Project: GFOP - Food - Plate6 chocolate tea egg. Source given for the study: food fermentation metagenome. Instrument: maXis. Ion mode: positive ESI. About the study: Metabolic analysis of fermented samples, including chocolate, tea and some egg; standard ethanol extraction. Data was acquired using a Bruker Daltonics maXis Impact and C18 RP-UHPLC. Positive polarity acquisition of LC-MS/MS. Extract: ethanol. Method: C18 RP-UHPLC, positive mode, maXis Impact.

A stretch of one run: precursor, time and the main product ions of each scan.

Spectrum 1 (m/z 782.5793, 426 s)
m/z | height
--- | ---
86.099 | 40
146.985 | 893
164.996 | 58
184.077 | 646
467.263 | 44
478.335 | 128
504.352 | 184
505.368 | 38
577.530 | 371
578.529 | 132
579.536 | 42
599.511 | 537
600.514 | 220
601.527 | 42
651.948 | 51
723.505 | 547
724.511 | 293
725.510 | 66
779.574 | 54
780.074 | 74
780.572 | 55
782.581 | 999

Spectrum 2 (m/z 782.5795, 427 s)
m/z | height
--- | ---
86.099 | 46
146.984 | 741
164.996 | 56
184.078 | 489
467.262 | 59
478.340 | 104
504.300 | 35
504.352 | 143
505.355 | 47
526.333 | 37
577.527 | 311
578.531 | 154
599.512 | 490
600.515 | 181
601.513 | 44
723.506 | 584
724.513 | 242
725.512 | 81
779.574 | 55
780.071 | 52
780.573 | 38
782.578 | 999

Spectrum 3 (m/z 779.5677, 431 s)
m/z | height
--- | ---
86.099 | 100
135.120 | 47
146.985 | 999
164.994 | 79
184.077 | 293
387.292 | 55
467.257 | 55
478.340 | 199
479.338 | 78
504.354 | 230
505.358 | 49
577.528 | 534
578.532 | 161
599.510 | 878
600.514 | 266
601.516 | 41
637.563 | 47
651.449 | 57
723.505 | 901
724.510 | 298
725.500 | 65
779.572 | 68

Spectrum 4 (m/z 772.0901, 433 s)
m/z | height
--- | ---
146.985 | 137
184.076 | 999
185.079 | 60
341.307 | 91
478.321 | 66
504.357 | 57
577.527 | 99
578.531 | 55
599.514 | 81
627.547 | 113
628.550 | 164
629.564 | 70
723.506 | 143
760.600 | 150
761.607 | 73

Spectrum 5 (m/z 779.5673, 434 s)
m/z | height
--- | ---
86.098 | 172
146.985 | 983
164.995 | 87
184.078 | 302
363.194 | 41
467.266 | 56
478.339 | 188
504.353 | 261
505.353 | 80
577.529 | 535
578.529 | 222
599.510 | 656
600.513 | 265
601.523 | 47
637.570 | 56
638.568 | 48
651.956 | 42
723.413 | 42
723.506 | 999
724.508 | 340
725.507 | 67
779.569 | 81

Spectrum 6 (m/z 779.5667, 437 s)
m/z | height
--- | ---
86.100 | 129
146.985 | 999
164.995 | 62
184.077 | 234
387.298 | 61
467.265 | 66
478.338 | 217
479.340 | 63
504.353 | 223
505.357 | 94
577.529 | 577
578.527 | 161
599.510 | 788
600.514 | 230
601.516 | 75
637.564 | 52
723.505 | 961
724.507 | 332
725.508 | 50
779.563 | 133

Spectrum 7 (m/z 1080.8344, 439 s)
m/z | height
--- | ---
146.983 | 83
599.515 | 129
600.515 | 67
627.551 | 43
723.516 | 188
724.512 | 132
782.577 | 999
783.584 | 442
784.584 | 114

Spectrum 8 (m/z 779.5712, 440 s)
m/z | height
--- | ---
86.099 | 71
146.984 | 999
164.997 | 63
184.076 | 177
239.238 | 42
467.264 | 47
478.338 | 156
479.339 | 50
504.352 | 197
505.353 | 54
577.527 | 410
578.532 | 112
599.511 | 544
600.515 | 212
637.569 | 53
723.506 | 681
724.510 | 221
725.510 | 49
779.575 | 106

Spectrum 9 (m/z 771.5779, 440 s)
m/z | height
--- | ---
146.983 | 200
184.077 | 999
185.080 | 70
341.311 | 105
478.341 | 50
504.347 | 51
577.532 | 67
599.511 | 153
600.521 | 43
627.547 | 266
628.545 | 135
629.561 | 83
723.509 | 129
760.601 | 161
761.601 | 58

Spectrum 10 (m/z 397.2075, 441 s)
m/z | height
--- | ---
86.100 | 112
124.999 | 110
162.947 | 48
163.018 | 151
180.963 | 48
184.078 | 78
295.191 | 43
313.212 | 79
321.216 | 221
331.218 | 307
339.225 | 999
340.231 | 103
357.237 | 337

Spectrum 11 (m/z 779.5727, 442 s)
m/z | height
--- | ---
86.100 | 75
146.984 | 999
164.995 | 99
184.077 | 181
239.239 | 43
387.295 | 48
467.262 | 58
478.335 | 154
479.342 | 41
504.354 | 243
505.356 | 69
577.527 | 569
578.535 | 121
599.509 | 800
600.513 | 253
637.566 | 90
651.453 | 47
723.503 | 845
724.512 | 259
725.515 | 51
779.575 | 72

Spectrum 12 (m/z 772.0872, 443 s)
m/z | height
--- | ---
146.986 | 75
184.077 | 999
185.080 | 57
341.308 | 67
478.330 | 65
504.357 | 41
577.533 | 112
599.513 | 122
600.518 | 44
627.549 | 132
628.550 | 65
629.557 | 79
723.504 | 110
760.594 | 183
761.593 | 59

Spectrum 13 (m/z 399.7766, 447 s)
m/z | height
--- | ---
86.099 | 98
125.002 | 170
163.017 | 161
181.029 | 46
184.078 | 136
216.980 | 60
313.213 | 94
321.214 | 146
331.222 | 266
339.226 | 999
340.232 | 196
357.238 | 427
358.237 | 89

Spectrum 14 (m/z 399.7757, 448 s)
m/z | height
--- | ---
86.099 | 86
125.003 | 109
163.017 | 177
181.029 | 62
184.078 | 118
295.202 | 49
313.211 | 126
321.217 | 193
331.222 | 253
339.227 | 999
340.228 | 316
357.237 | 345
358.237 | 68

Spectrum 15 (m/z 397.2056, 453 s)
m/z | height
--- | ---
86.097 | 59
107.088 | 63
125.002 | 148
133.066 | 50
135.081 | 49
163.017 | 155
181.026 | 52
184.079 | 110
295.198 | 43
313.208 | 134
321.216 | 133
331.220 | 335
332.222 | 46
339.225 | 999
340.229 | 172
357.237 | 376
358.241 | 86

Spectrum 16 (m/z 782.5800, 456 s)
m/z | height
--- | ---
86.098 | 74
146.984 | 769
164.996 | 61
184.077 | 635
185.079 | 33
467.260 | 60
478.336 | 123
504.352 | 129
505.358 | 55
577.529 | 336
578.529 | 152
599.510 | 518
600.513 | 218
601.517 | 51
723.505 | 577
724.511 | 269
725.509 | 62
779.573 | 55
780.073 | 53
782.579 | 999

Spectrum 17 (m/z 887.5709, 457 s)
m/z | height
--- | ---
203.184 | 47
267.272 | 48
341.311 | 318
342.314 | 90
627.544 | 999
628.547 | 515
629.545 | 134

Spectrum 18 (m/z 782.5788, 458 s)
m/z | height
--- | ---
86.098 | 67
146.984 | 738
164.996 | 49
184.076 | 633
185.081 | 55
467.259 | 45
478.338 | 117
504.354 | 172
505.357 | 57
577.527 | 350
578.529 | 157
579.536 | 45
599.509 | 492
600.515 | 202
601.518 | 45
723.504 | 614
724.507 | 253
725.509 | 53
779.567 | 47
780.066 | 49
780.567 | 34
782.580 | 999

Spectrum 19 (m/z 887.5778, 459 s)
m/z | height
--- | ---
203.183 | 53
341.311 | 326
342.314 | 102
627.546 | 999
628.550 | 425
629.554 | 73

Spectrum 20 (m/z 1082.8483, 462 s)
m/z | height
--- | ---
146.984 | 88
599.511 | 88
723.505 | 194
724.508 | 83
782.579 | 999
783.582 | 459
784.585 | 117

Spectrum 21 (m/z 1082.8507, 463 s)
m/z | height
--- | ---
146.984 | 141
599.508 | 124
600.518 | 47
723.504 | 205
724.507 | 90
782.578 | 999
783.580 | 489
784.584 | 107

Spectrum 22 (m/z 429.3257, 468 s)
m/z | height
--- | ---
163.017 | 63
339.220 | 77
427.341 | 47
429.324 | 999

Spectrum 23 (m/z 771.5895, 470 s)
m/z | height
--- | ---
146.984 | 93
184.076 | 999
185.079 | 58
504.352 | 43
577.530 | 78
599.514 | 59
600.510 | 69
627.542 | 79
628.545 | 43
723.512 | 76
724.503 | 43
760.591 | 129
761.598 | 57

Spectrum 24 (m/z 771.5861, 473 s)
m/z | height
--- | ---
146.984 | 116
184.076 | 999
185.081 | 75
341.308 | 50
504.357 | 73
577.525 | 96
599.510 | 74
627.540 | 91
628.550 | 59
629.556 | 75
723.505 | 98
724.506 | 64
760.595 | 145
761.600 | 58

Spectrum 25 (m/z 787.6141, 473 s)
m/z | height
--- | ---
146.983 | 107
184.076 | 999
185.078 | 60
600.515 | 43
601.522 | 56
724.507 | 48
725.512 | 55
783.581 | 45
784.586 | 100
787.614 | 57

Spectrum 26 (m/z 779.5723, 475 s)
m/z | height
--- | ---
86.099 | 60
146.984 | 999
164.995 | 47
184.076 | 182
467.260 | 56
478.338 | 88
504.351 | 157
505.357 | 42
577.530 | 479
578.530 | 143
599.510 | 663
600.511 | 192
723.504 | 745
724.506 | 260
779.572 | 68

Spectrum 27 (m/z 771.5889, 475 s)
m/z | height
--- | ---
146.985 | 134
184.077 | 999
185.080 | 67
341.310 | 55
478.336 | 46
504.351 | 56
577.528 | 60
599.509 | 83
600.510 | 56
627.543 | 86
628.545 | 44
629.560 | 56
723.504 | 97
724.507 | 56
760.595 | 115
761.593 | 57

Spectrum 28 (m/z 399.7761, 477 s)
m/z | height
--- | ---
86.100 | 113
125.003 | 150
163.018 | 222
181.028 | 45
184.077 | 148
198.974 | 50
216.983 | 49
313.209 | 139
314.216 | 55
321.213 | 201
331.222 | 291
332.224 | 54
339.226 | 999
340.227 | 199
357.236 | 359
358.237 | 73

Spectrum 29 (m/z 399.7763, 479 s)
m/z | height
--- | ---
86.098 | 131
125.001 | 140
163.017 | 182
181.029 | 57
184.075 | 72
295.199 | 43
313.210 | 122
321.215 | 182
322.217 | 51
331.221 | 288
339.225 | 999
340.229 | 221
357.235 | 457
358.238 | 68

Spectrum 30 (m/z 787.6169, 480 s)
m/z | height
--- | ---
146.985 | 127
184.076 | 999
185.079 | 50
600.518 | 55
601.517 | 55
725.513 | 71
783.586 | 51
784.586 | 132
787.614 | 50

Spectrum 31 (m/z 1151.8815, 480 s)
m/z | height
--- | ---
146.983 | 65
184.076 | 999
185.077 | 43
599.508 | 79
723.506 | 152
724.514 | 50
760.597 | 446
761.598 | 186
762.600 | 65
782.577 | 579
783.581 | 260
784.582 | 64

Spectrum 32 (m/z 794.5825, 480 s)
m/z | height
--- | ---
91.057 | 46
146.984 | 52
162.960 | 56
184.075 | 779
185.081 | 53
341.307 | 63
356.303 | 94
478.337 | 55
504.351 | 84
653.561 | 999
654.562 | 470
655.563 | 135
723.508 | 76
739.482 | 80
740.483 | 50
760.595 | 46
773.534 | 42
782.581 | 60
783.592 | 67

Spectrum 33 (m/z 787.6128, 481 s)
m/z | height
--- | ---
146.985 | 102
184.076 | 999
185.079 | 55
600.515 | 47
725.510 | 56
784.582 | 104

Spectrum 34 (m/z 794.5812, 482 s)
m/z | height
--- | ---
89.067 | 52
133.091 | 98
146.984 | 69
177.111 | 50
184.077 | 782
203.180 | 56
267.274 | 53
341.318 | 44
356.302 | 44
387.292 | 49
478.334 | 47
504.357 | 133
505.355 | 48
577.536 | 42
653.556 | 999
654.560 | 482
655.570 | 113
723.514 | 68
739.471 | 55
760.599 | 68
782.573 | 59
783.609 | 44

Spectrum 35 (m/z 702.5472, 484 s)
m/z | height
--- | ---
89.063 | 159
133.089 | 613
177.116 | 204
184.077 | 999
185.081 | 116
221.142 | 63
503.313 | 500
702.547 | 167

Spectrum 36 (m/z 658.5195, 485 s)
m/z | height
--- | ---
89.063 | 312
133.089 | 999
177.115 | 676
178.118 | 120
221.141 | 232
265.165 | 96
283.184 | 72
327.215 | 83
415.262 | 117
459.283 | 628
460.290 | 102
658.522 | 183

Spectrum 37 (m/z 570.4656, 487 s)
m/z | height
--- | ---
89.062 | 299
133.089 | 999
177.115 | 333
221.145 | 96
283.173 | 56
327.205 | 112
371.230 | 530
372.235 | 108
570.463 | 61

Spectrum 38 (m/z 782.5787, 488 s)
m/z | height
--- | ---
86.099 | 55
146.984 | 816
164.995 | 56
184.077 | 586
467.261 | 50
478.337 | 72
504.352 | 66
577.527 | 329
578.531 | 129
599.508 | 519
600.511 | 208
601.518 | 57
723.503 | 569
724.508 | 295
725.509 | 79
779.572 | 33
780.073 | 36
782.578 | 999

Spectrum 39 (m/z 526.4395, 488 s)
m/z | height
--- | ---
89.062 | 451
90.058 | 56
133.088 | 999
177.113 | 289
178.119 | 62
221.143 | 78
240.158 | 56
283.177 | 71
327.206 | 739
328.209 | 77
357.237 | 62
478.339 | 68

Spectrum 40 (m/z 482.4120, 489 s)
m/z | height
--- | ---
89.061 | 448
133.088 | 999
177.114 | 377
283.179 | 426
284.178 | 128
305.170 | 124

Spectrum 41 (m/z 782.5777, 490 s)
m/z | height
--- | ---
86.099 | 61
146.984 | 892
164.995 | 44
184.076 | 608
467.259 | 47
478.337 | 87
504.352 | 90
577.527 | 358
578.532 | 146
599.509 | 547
600.512 | 215
601.516 | 60
723.503 | 629
724.507 | 311
725.508 | 65
780.069 | 41
782.578 | 999

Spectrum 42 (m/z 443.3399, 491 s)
m/z | height
--- | ---
231.085 | 59
331.215 | 36
339.226 | 108
340.229 | 45
357.241 | 57
358.231 | 31
441.359 | 68
443.341 | 999

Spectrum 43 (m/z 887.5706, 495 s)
m/z | height
--- | ---
203.182 | 59
341.312 | 397
342.315 | 103
627.544 | 999
628.546 | 446
629.549 | 78

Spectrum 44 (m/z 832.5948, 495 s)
m/z | height
--- | ---
146.984 | 159
184.076 | 999
185.080 | 49
577.529 | 198
578.524 | 41
627.542 | 45
649.528 | 336
650.535 | 143
651.536 | 54
773.518 | 230
774.518 | 121
832.587 | 377

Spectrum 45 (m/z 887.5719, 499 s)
m/z | height
--- | ---
203.185 | 95
267.272 | 52
341.308 | 314
342.311 | 72
627.544 | 999
628.546 | 515
629.551 | 119

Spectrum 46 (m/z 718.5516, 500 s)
m/z | height
--- | ---
184.078 | 78
239.238 | 54
265.258 | 43
308.301 | 70
339.296 | 56
575.508 | 48
577.526 | 999
578.527 | 402
579.534 | 120

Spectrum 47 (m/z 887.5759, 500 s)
m/z | height
--- | ---
184.077 | 48
203.188 | 64
267.272 | 41
269.232 | 55
341.311 | 330
342.315 | 74
627.543 | 999
628.548 | 469
629.550 | 126

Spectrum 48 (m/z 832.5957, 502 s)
m/z | height
--- | ---
146.984 | 176
184.076 | 999
185.077 | 52
341.311 | 42
577.524 | 179
578.525 | 59
627.543 | 71
649.524 | 367
650.526 | 109
773.523 | 201
774.523 | 154
832.593 | 455

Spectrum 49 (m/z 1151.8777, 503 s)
m/z | height
--- | ---
146.985 | 72
184.076 | 999
185.079 | 72
599.508 | 108
723.506 | 180
724.504 | 67
760.596 | 519
761.599 | 199
762.601 | 41
782.577 | 608
783.581 | 281
784.586 | 79

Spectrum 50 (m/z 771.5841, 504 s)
m/z | height
--- | ---
146.984 | 93
184.076 | 999
185.081 | 59
504.351 | 57
577.529 | 69
599.511 | 75
627.539 | 47
629.556 | 89
723.507 | 92
724.510 | 49
760.590 | 129
761.600 | 75

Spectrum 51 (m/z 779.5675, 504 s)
m/z | height
--- | ---
86.099 | 66
146.984 | 999
164.995 | 63
184.076 | 149
467.259 | 51
478.337 | 53
504.352 | 75
577.527 | 484
578.529 | 135
599.510 | 722
600.513 | 225
723.504 | 836
724.507 | 258
725.507 | 48

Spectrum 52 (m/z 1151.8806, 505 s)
m/z | height
--- | ---
146.983 | 70
184.077 | 999
185.081 | 63
599.507 | 65
723.503 | 145
724.504 | 54
760.594 | 529
761.598 | 215
762.602 | 42
782.578 | 603
783.583 | 305
784.582 | 69

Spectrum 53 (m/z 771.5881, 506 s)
m/z | height
--- | ---
146.984 | 114
184.076 | 999
504.352 | 52
577.523 | 57
599.508 | 70
627.543 | 74
628.546 | 46
629.560 | 72
723.508 | 89
724.509 | 52
760.595 | 141
761.602 | 73

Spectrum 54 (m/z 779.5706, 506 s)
m/z | height
--- | ---
86.098 | 73
146.984 | 999
164.994 | 69
184.077 | 118
467.261 | 58
478.337 | 64
504.354 | 70
577.528 | 439
578.531 | 129
599.510 | 707
600.512 | 196
723.504 | 856
724.507 | 298
725.514 | 47
779.571 | 42

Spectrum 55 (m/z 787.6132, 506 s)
m/z | height
--- | ---
146.985 | 91
184.076 | 999
185.079 | 52
600.513 | 43
725.512 | 58
783.583 | 42
784.584 | 119
787.615 | 45

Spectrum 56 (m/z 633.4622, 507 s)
m/z | height
--- | ---
177.116 | 20
633.463 | 999

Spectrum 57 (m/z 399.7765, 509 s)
m/z | height
--- | ---
86.099 | 80
125.001 | 106
163.020 | 158
184.075 | 102
198.970 | 54
313.211 | 124
321.216 | 254
322.223 | 66
331.222 | 252
339.225 | 999
340.229 | 301
341.232 | 41
357.237 | 400
358.242 | 54

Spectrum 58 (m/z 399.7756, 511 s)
m/z | height
--- | ---
86.100 | 108
124.999 | 99
163.019 | 218
181.029 | 53
184.074 | 117
216.984 | 59
295.199 | 46
313.212 | 90
321.214 | 227
322.218 | 62
331.221 | 262
339.171 | 46
339.225 | 999
340.229 | 316
341.232 | 46
357.234 | 319
358.236 | 56

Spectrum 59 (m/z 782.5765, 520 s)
m/z | height
--- | ---
86.099 | 59
146.984 | 799
164.994 | 59
184.076 | 770
467.259 | 48
504.352 | 45
577.527 | 325
578.530 | 131
599.509 | 544
600.513 | 215
601.516 | 48
723.504 | 623
724.506 | 296
725.509 | 75
782.577 | 999

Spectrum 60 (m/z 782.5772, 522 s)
m/z | height
--- | ---
86.098 | 65
146.984 | 760
164.995 | 47
184.076 | 731
185.080 | 37
467.260 | 46
504.352 | 46
577.528 | 318
578.530 | 120
599.510 | 515
600.513 | 212
601.514 | 44
723.504 | 569
724.507 | 280
725.509 | 73
782.577 | 999
